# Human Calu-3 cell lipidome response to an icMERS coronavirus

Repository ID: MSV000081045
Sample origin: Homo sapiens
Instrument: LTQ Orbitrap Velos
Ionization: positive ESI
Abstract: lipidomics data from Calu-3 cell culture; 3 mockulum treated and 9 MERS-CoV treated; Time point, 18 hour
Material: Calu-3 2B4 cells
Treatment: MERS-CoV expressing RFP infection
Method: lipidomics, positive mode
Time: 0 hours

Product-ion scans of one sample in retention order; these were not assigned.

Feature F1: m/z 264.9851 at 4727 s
222.976 (999), 264.986 (796), 223.977 (321), 221.992 (101), 224.978 (56), 247.971 (36), 207.003 (22), 247.241 (22)

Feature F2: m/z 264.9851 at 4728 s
247.147 (999), 205.128 (165), 206.869 (148), 246.135 (119), 223.100 (108), 149.082 (93), 181.062 (80), 219.185 (76), 248.158 (72), 123.059 (72), 153.040 (64), 221.146 (64), 193.173 (60), 229.119 (60)

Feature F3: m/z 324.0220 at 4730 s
306.298 (999), 265.007 (913), 264.031 (810), 305.214 (751), 307.293 (511), 266.128 (310), 263.281 (209), 179.003 (198), 239.046 (179), 267.137 (131), 179.990 (125), 282.144 (117), 278.244 (113), 288.286 (108)

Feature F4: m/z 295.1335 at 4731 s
277.224 (999), 237.094 (312), 235.130 (239), 179.111 (177), 207.112 (95), 278.301 (94), 122.957 (92), 259.280 (92), 253.155 (88), 221.137 (85), 249.146 (77), 251.187 (72), 149.193 (62), 137.100 (56)

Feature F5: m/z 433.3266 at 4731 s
98.984 (999), 149.023 (502), 104.992 (134), 210.949 (100), 186.995 (99), 208.953 (87), 238.999 (78), 95.084 (55), 109.101 (47), 97.101 (47), 135.117 (41), 138.000 (40), 366.863 (39), 414.359 (36)

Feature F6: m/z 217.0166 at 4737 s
157.054 (999), 199.151 (418), 172.987 (379), 155.091 (209), 59.079 (190), 157.977 (100), 111.141 (67), 175.150 (64), 114.132 (62), 114.950 (53), 143.036 (38), 129.016 (38), 135.045 (34), 175.898 (31)

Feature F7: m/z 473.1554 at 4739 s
417.217 (999), 195.035 (873), 237.082 (601), 361.156 (322), 103.075 (137), 104.991 (63), 116.967 (63), 296.942 (54), 107.976 (39), 391.470 (39), 191.147 (35), 463.041 (33), 216.025 (33), 228.932 (33)

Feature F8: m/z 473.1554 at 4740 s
237.039 (999), 417.250 (671), 455.325 (227), 413.217 (136), 415.134 (136), 195.097 (84), 456.309 (82), 454.314 (69), 391.165 (62), 388.108 (54), 437.361 (45), 412.041 (38), 389.041 (37), 385.245 (35)

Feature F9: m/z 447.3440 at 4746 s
289.049 (999), 141.020 (830), 307.148 (356), 85.065 (255), 99.030 (220), 148.925 (83), 429.371 (63), 431.053 (21), 387.086 (21)

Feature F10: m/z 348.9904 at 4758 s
331.228 (999), 289.060 (331), 330.359 (190), 332.277 (154), 291.147 (148), 261.270 (117), 179.162 (109), 288.172 (88), 122.973 (74), 273.217 (68), 340.156 (68), 305.307 (67), 320.308 (64), 290.165 (62)

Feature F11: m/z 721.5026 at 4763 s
703.673 (999), 661.527 (739), 184.006 (586), 702.994 (409), 704.698 (340), 685.615 (308), 663.333 (283), 639.267 (241), 712.599 (184), 662.235 (184), 597.561 (173), 591.465 (171), 660.833 (171), 636.695 (171)

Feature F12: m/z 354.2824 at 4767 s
103.025 (999), 175.059 (511), 337.335 (316), 336.309 (253), 294.175 (78), 295.106 (60), 296.180 (51), 267.081 (45), 182.103 (38), 297.154 (27), 222.194 (23), 318.263 (22)

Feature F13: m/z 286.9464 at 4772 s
104.992 (999), 177.067 (118), 222.870 (26), 205.045 (25), 204.861 (21)

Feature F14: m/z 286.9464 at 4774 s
104.918 (999), 269.157 (338), 227.103 (317), 228.930 (218), 204.964 (133), 268.054 (100), 177.084 (98), 245.101 (82), 239.242 (69), 270.133 (57), 244.145 (48), 251.200 (48), 225.092 (46), 259.325 (45)

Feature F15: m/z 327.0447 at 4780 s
266.985 (999), 267.007 (352), 224.978 (352), 223.994 (247), 266.005 (151), 249.973 (133), 98.984 (112), 267.992 (81), 174.991 (42), 183.021 (33), 197.078 (26), 133.086 (24), 233.035 (24), 163.035 (20)

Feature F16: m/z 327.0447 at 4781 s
266.971 (999), 251.003 (255), 309.250 (210), 197.031 (80), 308.274 (75), 269.068 (74), 253.146 (61), 285.127 (59), 137.036 (56), 266.129 (50), 183.053 (48), 245.093 (44), 132.925 (43), 310.290 (40)

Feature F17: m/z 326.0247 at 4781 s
266.988 (999), 266.005 (450), 224.978 (176), 223.978 (39), 222.993 (25), 265.004 (22)

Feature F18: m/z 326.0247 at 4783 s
266.012 (999), 267.001 (355), 308.276 (331), 307.355 (266), 265.277 (184), 309.257 (179), 283.244 (116), 268.153 (89), 284.168 (76), 181.129 (49), 182.062 (43), 241.140 (42), 290.258 (39), 291.242 (39)

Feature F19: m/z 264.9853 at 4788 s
222.976 (999), 264.986 (773), 223.977 (321), 221.992 (87), 224.978 (51), 247.971 (33), 247.241 (26)

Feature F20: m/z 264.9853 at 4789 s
247.203 (999), 246.245 (168), 223.111 (157), 207.074 (150), 205.132 (115), 219.138 (98), 149.061 (75), 229.145 (75), 248.152 (73), 123.099 (72), 191.043 (67), 109.137 (61), 181.059 (60), 165.100 (52)

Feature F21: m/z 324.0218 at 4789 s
264.986 (999), 264.002 (436), 222.976 (181), 238.999 (35), 179.026 (21)

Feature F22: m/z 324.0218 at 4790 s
306.258 (999), 264.082 (748), 265.032 (621), 305.263 (531), 307.240 (306), 180.038 (215), 239.094 (195), 266.100 (181), 278.288 (148), 179.061 (137), 288.275 (131), 280.304 (108), 178.093 (89), 295.237 (83)

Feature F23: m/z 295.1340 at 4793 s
277.206 (999), 237.085 (338), 235.085 (244), 259.096 (120), 179.100 (119), 276.307 (119), 236.228 (119), 253.083 (118), 207.188 (101), 278.233 (82), 123.059 (79), 267.034 (69), 193.134 (58), 221.188 (55)

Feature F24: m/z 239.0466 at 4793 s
196.039 (999), 179.026 (864), 197.040 (550), 138.000 (517), 195.035 (470), 116.967 (415), 180.994 (368), 162.000 (260), 117.971 (193), 182.153 (90), 222.184 (42), 180.010 (42), 196.169 (37), 156.010 (36)

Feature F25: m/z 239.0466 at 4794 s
179.016 (999), 196.012 (529), 197.052 (385), 221.178 (337), 195.022 (196), 133.049 (67), 222.150 (58), 182.143 (57), 178.199 (53), 193.161 (47), 181.103 (41), 138.110 (34), 124.145 (26), 203.211 (22)

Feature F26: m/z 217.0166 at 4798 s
157.018 (999), 173.033 (555), 199.166 (511), 155.041 (497), 157.945 (128), 115.023 (94), 189.176 (68), 111.108 (63), 175.004 (59), 181.050 (43), 181.882 (42), 176.005 (40), 161.206 (35), 114.085 (32)

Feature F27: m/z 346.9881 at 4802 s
329.356 (999), 287.279 (486), 330.164 (341), 304.962 (335), 289.095 (281), 186.972 (271), 291.220 (215), 259.213 (210), 148.972 (160), 311.188 (149), 288.221 (139), 218.057 (134), 151.047 (134), 328.399 (132)

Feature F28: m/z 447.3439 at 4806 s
289.077 (999), 141.055 (835), 307.156 (354), 85.056 (275), 99.037 (202), 148.970 (78), 429.378 (66), 430.358 (26)

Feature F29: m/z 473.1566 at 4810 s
417.218 (999), 195.035 (786), 237.082 (489), 361.155 (364), 296.942 (116), 116.967 (114), 103.074 (102), 104.992 (83), 320.964 (53), 217.017 (40), 259.065 (39), 148.935 (39), 215.949 (38), 248.261 (37)

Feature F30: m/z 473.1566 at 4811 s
236.999 (999), 417.229 (687), 455.447 (218), 413.310 (198), 415.204 (113), 456.335 (73), 194.954 (68), 391.120 (63), 385.368 (60), 454.292 (56), 437.394 (42), 399.420 (37), 412.414 (34), 361.174 (32)

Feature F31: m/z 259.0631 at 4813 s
241.166 (999), 217.086 (895), 240.277 (513), 156.932 (461), 199.102 (384), 177.081 (340), 242.165 (214), 231.213 (191), 123.152 (149), 159.076 (123), 249.967 (117), 223.138 (114), 183.191 (104), 214.108 (104)

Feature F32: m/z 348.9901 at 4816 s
331.268 (999), 289.180 (436), 267.031 (344), 290.938 (212), 332.226 (191), 307.194 (190), 305.173 (177), 261.164 (171), 303.249 (133), 247.100 (128), 306.231 (119), 123.020 (103), 217.161 (92), 321.316 (87)

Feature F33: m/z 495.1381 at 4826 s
259.064 (999), 439.201 (723), 383.139 (470), 327.077 (134), 217.018 (32)

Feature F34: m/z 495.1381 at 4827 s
439.278 (999), 259.050 (956), 477.451 (234), 435.366 (120), 476.576 (82), 413.227 (73), 383.154 (69), 437.354 (68), 434.677 (50), 453.289 (42), 478.520 (40), 451.476 (32), 459.507 (31), 433.475 (30)

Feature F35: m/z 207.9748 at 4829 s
191.031 (999), 167.063 (717), 151.101 (673), 190.128 (519), 180.105 (359), 137.142 (348), 125.008 (322), 97.082 (284), 165.039 (266), 161.949 (251), 166.072 (237), 134.032 (122), 109.949 (98), 150.027 (88)

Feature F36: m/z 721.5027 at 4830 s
184.073 (999), 185.077 (110), 400.996 (94), 316.903 (50), 453.418 (48), 716.780 (45), 354.397 (43), 135.840 (43), 432.462 (40), 389.666 (38), 121.895 (38), 107.997 (35)

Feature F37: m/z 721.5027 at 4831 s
703.657 (999), 661.392 (997), 663.516 (467), 184.053 (302), 636.974 (214), 633.630 (205), 636.001 (197), 702.654 (193), 705.194 (185), 597.669 (178), 675.610 (174), 704.538 (172), 686.408 (159), 662.266 (158)

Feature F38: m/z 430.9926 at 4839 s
98.984 (999), 104.992 (574), 208.952 (522), 311.293 (281), 210.949 (233), 343.016 (128), 320.917 (97), 364.868 (72), 318.920 (55), 312.298 (55), 361.026 (47), 371.153 (44), 316.921 (39), 249.138 (36)

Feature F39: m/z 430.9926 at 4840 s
320.860 (999), 413.275 (718), 311.337 (451), 348.958 (440), 318.948 (412), 373.210 (360), 237.001 (354), 412.301 (329), 343.080 (242), 371.212 (227), 105.011 (166), 372.196 (124), 414.195 (110), 342.177 (107)

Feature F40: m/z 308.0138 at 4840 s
266.988 (999), 224.978 (604), 290.173 (366), 178.027 (110), 290.209 (68), 164.107 (53), 266.884 (53), 162.007 (51), 284.891 (36), 137.001 (35), 248.126 (35), 250.234 (30), 248.880 (29), 100.129 (26)

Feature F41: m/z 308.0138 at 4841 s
290.226 (999), 267.005 (576), 291.257 (301), 248.220 (262), 289.216 (228), 266.162 (167), 250.137 (146), 272.275 (122), 178.132 (119), 249.165 (97), 247.146 (87), 251.287 (83), 192.234 (80), 209.180 (68)

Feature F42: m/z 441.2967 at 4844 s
423.311 (999), 381.186 (817), 383.235 (356), 424.356 (224), 359.077 (211), 259.131 (210), 382.248 (210), 315.265 (204), 357.148 (191), 367.240 (156), 309.256 (155), 269.215 (147), 311.224 (139), 353.223 (121)

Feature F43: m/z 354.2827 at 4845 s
103.022 (999), 175.003 (539), 337.266 (342), 336.197 (241), 294.186 (81), 267.014 (38), 297.271 (34), 295.070 (29), 318.266 (29), 296.240 (29), 312.266 (25), 270.063 (25), 292.155 (25), 222.149 (22)

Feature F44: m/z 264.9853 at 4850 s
222.976 (999), 264.986 (798), 223.977 (343), 221.992 (87), 224.978 (58), 247.971 (25)

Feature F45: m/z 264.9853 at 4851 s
247.170 (999), 246.208 (107), 205.153 (103), 219.111 (88), 223.150 (70), 207.091 (69), 177.143 (67), 181.093 (62), 135.052 (52), 111.083 (49), 163.120 (48), 81.041 (46), 109.049 (45), 121.042 (45)

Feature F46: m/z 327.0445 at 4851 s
266.986 (999), 224.978 (544), 223.994 (347), 267.010 (229), 249.973 (144), 266.005 (126), 98.984 (124), 267.992 (84), 233.036 (41), 163.034 (25), 174.992 (23), 229.101 (22), 141.996 (21), 251.046 (21)

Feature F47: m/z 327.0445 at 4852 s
267.031 (999), 309.280 (300), 250.985 (218), 197.175 (119), 245.006 (107), 308.267 (83), 266.292 (82), 285.274 (78), 267.983 (70), 310.244 (64), 137.034 (61), 133.103 (60), 291.253 (55), 253.136 (54)

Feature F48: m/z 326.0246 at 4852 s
266.989 (999), 224.978 (748), 266.005 (369), 223.978 (139), 222.993 (63), 265.004 (21)

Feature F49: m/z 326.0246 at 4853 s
266.027 (999), 308.240 (381), 267.056 (284), 307.301 (281), 309.287 (211), 265.196 (168), 284.245 (92), 290.265 (82), 291.260 (73), 268.236 (71), 183.130 (50), 238.164 (47), 193.106 (42), 181.037 (42)

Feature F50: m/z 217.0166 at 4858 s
157.049 (999), 199.042 (599), 173.034 (491), 155.022 (384), 175.140 (130), 111.118 (100), 157.941 (75), 128.987 (62), 115.054 (60), 199.967 (55), 156.188 (54), 161.161 (51), 189.186 (47), 207.066 (39)

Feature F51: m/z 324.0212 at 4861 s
264.986 (999), 264.002 (398), 222.976 (381), 239.000 (26)

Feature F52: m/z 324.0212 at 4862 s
306.259 (999), 263.989 (851), 305.297 (690), 265.073 (546), 307.209 (386), 178.995 (254), 266.131 (195), 282.118 (175), 253.070 (140), 263.222 (113), 180.121 (112), 277.203 (95), 262.214 (94), 267.210 (93)

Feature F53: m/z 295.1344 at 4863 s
277.182 (999), 235.108 (359), 237.166 (323), 259.284 (143), 179.001 (128), 278.245 (114), 221.270 (114), 207.169 (99), 122.984 (87), 253.141 (75), 177.079 (73), 251.253 (69), 157.079 (66), 233.181 (64)

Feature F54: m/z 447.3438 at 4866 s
289.090 (999), 141.039 (821), 307.176 (349), 85.047 (239), 99.040 (201), 148.932 (87), 429.433 (69), 387.254 (37), 431.210 (33)

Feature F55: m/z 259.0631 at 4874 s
217.076 (999), 241.134 (548), 156.923 (390), 242.224 (271), 240.254 (207), 216.124 (186), 199.069 (184), 177.052 (179), 215.095 (159), 223.256 (148), 201.178 (118), 163.086 (103), 198.100 (101), 213.148 (92)

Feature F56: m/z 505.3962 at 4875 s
487.461 (999), 445.355 (424), 488.375 (359), 496.714 (312), 447.234 (236), 423.104 (195), 421.185 (170), 417.245 (155), 461.379 (126), 443.467 (126), 486.561 (123), 497.543 (99), 431.324 (98), 405.298 (94)

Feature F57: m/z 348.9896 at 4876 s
331.224 (999), 289.168 (342), 291.042 (297), 332.231 (195), 330.254 (148), 267.059 (144), 261.174 (144), 313.126 (118), 290.136 (99), 305.216 (97), 275.215 (83), 307.205 (73), 123.110 (60), 265.192 (60)

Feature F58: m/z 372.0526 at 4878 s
228.901 (999), 315.010 (286), 138.992 (106), 120.981 (64), 148.988 (44), 104.992 (33), 212.906 (32), 274.968 (28), 162.008 (26), 298.980 (25), 257.939 (23), 297.984 (21)

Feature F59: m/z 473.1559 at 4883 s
417.217 (999), 195.035 (900), 237.082 (574), 361.155 (378), 103.075 (155), 116.968 (133), 296.939 (86), 104.992 (63), 363.015 (49), 320.966 (46), 399.191 (43), 181.083 (41), 123.116 (36), 450.294 (35)

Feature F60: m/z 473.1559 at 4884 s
236.987 (999), 417.302 (775), 455.400 (248), 413.059 (150), 415.197 (140), 194.895 (86), 456.285 (70), 391.013 (57), 399.287 (47), 288.967 (46), 385.254 (42), 388.084 (40), 437.378 (38), 286.972 (31)

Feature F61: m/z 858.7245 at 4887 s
183.979 (999), 840.903 (612), 798.618 (311), 800.627 (172), 799.614 (166), 801.312 (129), 841.961 (102), 602.475 (90), 573.893 (70), 773.004 (68), 771.710 (62), 823.336 (60), 574.831 (54), 773.875 (52)

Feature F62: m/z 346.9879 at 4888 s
329.250 (999), 287.086 (457), 289.116 (454), 186.958 (320), 330.320 (308), 305.218 (213), 265.102 (200), 193.136 (180), 328.392 (178), 303.147 (144), 319.385 (139), 235.192 (114), 273.207 (112), 221.167 (103)

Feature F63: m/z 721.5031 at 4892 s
184.073 (999), 400.993 (155), 185.077 (78), 316.899 (56), 564.688 (49), 670.095 (49), 605.329 (48), 638.329 (47), 526.681 (46), 411.809 (45), 281.919 (44), 206.165 (42), 151.916 (38)

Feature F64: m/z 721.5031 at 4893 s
703.678 (999), 661.487 (735), 663.549 (512), 703.003 (418), 660.747 (311), 184.029 (300), 704.614 (294), 597.503 (287), 662.624 (262), 639.113 (242), 636.241 (233), 677.375 (214), 640.145 (198), 686.527 (158)

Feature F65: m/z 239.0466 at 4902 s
116.967 (999), 138.000 (648), 196.039 (595), 117.971 (436), 197.040 (322), 180.994 (293), 162.000 (244), 195.035 (231), 179.026 (220), 182.153 (138), 138.984 (66), 196.169 (55), 134.978 (52), 163.968 (52)

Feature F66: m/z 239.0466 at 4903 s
196.039 (999), 179.017 (975), 197.019 (467), 195.061 (460), 221.181 (447), 182.114 (128), 222.211 (116), 181.068 (83), 178.163 (72), 193.115 (67), 133.015 (58), 203.257 (55), 164.111 (45), 138.177 (45)

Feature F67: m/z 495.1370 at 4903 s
259.064 (999), 439.202 (432), 383.139 (111)

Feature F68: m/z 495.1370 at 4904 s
258.992 (999), 439.181 (898), 477.351 (222), 435.147 (179), 476.383 (91), 437.293 (70), 383.158 (66), 413.179 (54), 478.462 (52), 459.327 (41), 409.883 (38), 329.329 (28), 439.843 (27), 295.267 (27)

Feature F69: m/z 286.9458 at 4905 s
104.992 (999), 177.067 (223), 205.043 (29), 222.869 (26), 160.976 (22), 204.861 (22)

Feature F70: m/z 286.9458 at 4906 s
104.902 (999), 269.119 (403), 228.876 (236), 227.108 (220), 245.101 (201), 213.014 (169), 205.120 (148), 268.153 (139), 177.141 (128), 244.105 (107), 241.118 (94), 222.929 (91), 155.060 (82), 224.977 (81)

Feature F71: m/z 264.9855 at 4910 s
222.976 (999), 264.986 (782), 223.977 (313), 221.992 (92), 224.978 (54), 247.971 (27), 247.241 (21)

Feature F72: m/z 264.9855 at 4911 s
247.239 (999), 205.151 (174), 246.168 (127), 207.155 (118), 219.230 (92), 149.150 (81), 248.210 (80), 165.070 (79), 181.006 (66), 223.128 (62), 151.159 (60), 123.136 (47), 135.144 (46), 179.164 (46)

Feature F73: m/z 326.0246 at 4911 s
266.985 (999), 224.978 (566), 223.994 (330), 267.009 (246), 249.973 (141), 266.005 (129), 98.984 (114), 267.992 (88), 233.035 (44), 174.992 (31), 197.078 (26), 163.033 (24), 251.045 (23), 153.070 (21)

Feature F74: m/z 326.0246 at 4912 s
267.002 (999), 251.041 (286), 309.211 (273), 245.102 (88), 285.120 (88), 197.107 (85), 308.262 (80), 253.162 (70), 136.999 (60), 310.210 (49), 291.284 (47), 183.011 (43), 132.977 (43), 239.149 (42)

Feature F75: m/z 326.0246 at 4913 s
266.988 (999), 224.978 (432), 266.005 (399), 223.978 (86), 222.993 (44)

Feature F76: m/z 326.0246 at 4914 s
265.969 (999), 308.197 (340), 307.209 (335), 267.082 (295), 265.092 (92), 309.271 (89), 284.090 (85), 268.068 (71), 241.156 (56), 290.126 (49), 181.019 (44), 289.242 (38), 280.248 (38), 279.322 (38)

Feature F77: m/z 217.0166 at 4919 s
157.010 (999), 173.043 (484), 199.103 (435), 155.034 (325), 175.104 (170), 58.985 (125), 157.869 (94), 114.968 (74), 198.211 (68), 111.110 (66), 114.027 (60), 175.966 (58), 129.139 (46), 189.213 (34)

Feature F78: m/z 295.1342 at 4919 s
179.026 (999), 138.000 (533), 277.138 (397), 277.212 (385), 207.098 (356), 178.973 (254), 149.133 (238), 116.967 (216), 162.000 (204), 221.115 (198), 109.100 (187), 235.128 (187), 207.958 (181), 237.053 (170)

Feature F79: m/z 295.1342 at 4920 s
277.191 (999), 237.171 (295), 235.226 (221), 253.142 (154), 178.956 (130), 278.198 (88), 276.248 (78), 207.193 (71), 221.048 (67), 177.167 (64), 123.167 (60), 263.218 (49), 238.250 (49), 239.167 (45)

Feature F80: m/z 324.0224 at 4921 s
306.283 (999), 264.143 (780), 265.024 (546), 305.262 (502), 307.260 (242), 266.137 (229), 263.163 (223), 239.130 (159), 267.155 (129), 278.305 (118), 235.186 (96), 288.168 (94), 180.058 (93), 151.153 (92)

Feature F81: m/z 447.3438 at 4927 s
289.049 (999), 141.024 (856), 307.143 (399), 85.013 (251), 99.006 (207), 148.975 (79), 429.299 (72), 387.293 (28), 83.008 (24), 431.256 (22), 287.320 (21)

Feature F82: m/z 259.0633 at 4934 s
217.074 (999), 241.196 (657), 156.875 (364), 198.999 (305), 240.175 (220), 185.088 (186), 201.136 (185), 177.037 (139), 242.119 (134), 231.099 (97), 198.082 (94), 203.129 (91), 216.015 (73), 213.144 (48)

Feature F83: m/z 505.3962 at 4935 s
487.410 (999), 445.354 (381), 488.335 (326), 496.892 (298), 447.305 (274), 423.062 (186), 417.413 (128), 461.314 (111), 459.479 (105), 446.165 (104), 421.115 (102), 420.083 (90), 469.441 (87), 463.529 (81)

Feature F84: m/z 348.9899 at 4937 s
331.306 (999), 289.029 (354), 266.860 (255), 291.179 (205), 163.046 (129), 321.364 (106), 313.230 (99), 332.240 (91), 245.181 (80), 303.340 (78), 261.211 (76), 192.999 (70), 307.195 (60), 273.040 (59)

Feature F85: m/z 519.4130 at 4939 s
501.400 (999), 459.324 (413), 502.374 (401), 461.178 (229), 437.179 (206), 433.956 (186), 435.069 (140), 445.466 (118), 460.404 (114), 475.259 (101), 510.268 (98), 413.121 (91), 483.510 (88), 462.262 (86)

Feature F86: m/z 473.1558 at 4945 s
417.218 (999), 195.035 (806), 237.082 (540), 361.156 (285), 104.992 (85), 296.942 (80), 103.075 (75), 399.205 (56), 455.328 (41), 325.168 (40), 372.171 (40), 394.434 (37), 429.751 (36), 196.951 (35)

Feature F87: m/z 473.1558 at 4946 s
236.981 (999), 417.197 (840), 455.327 (273), 415.227 (143), 456.356 (137), 413.169 (133), 195.013 (101), 454.416 (81), 388.154 (79), 399.273 (52), 391.017 (45), 430.759 (38), 315.288 (33), 437.456 (29)

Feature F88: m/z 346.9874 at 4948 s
329.243 (999), 287.253 (415), 289.151 (294), 305.271 (287), 319.099 (283), 187.020 (276), 301.233 (153), 330.280 (141), 193.199 (132), 273.208 (121), 303.365 (111), 262.171 (108), 264.992 (108), 328.309 (102)

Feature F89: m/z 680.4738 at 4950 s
662.551 (999), 663.508 (549), 620.380 (454), 622.401 (440), 624.409 (417), 595.212 (345), 623.332 (213), 409.159 (130), 592.863 (113), 635.361 (99), 621.427 (97), 661.920 (93), 606.399 (93), 644.881 (88)

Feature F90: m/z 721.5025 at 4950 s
184.073 (999), 400.996 (162), 185.076 (147), 316.903 (80), 207.960 (64), 549.311 (62), 676.743 (55), 620.353 (54), 353.234 (54), 342.103 (53), 527.983 (53), 350.230 (51), 170.971 (49), 191.063 (49)

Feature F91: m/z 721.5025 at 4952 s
703.666 (999), 661.444 (705), 704.677 (587), 639.427 (471), 663.295 (407), 636.333 (346), 685.471 (334), 662.403 (326), 637.299 (325), 184.069 (304), 702.777 (243), 679.649 (198), 686.495 (187), 640.280 (176)
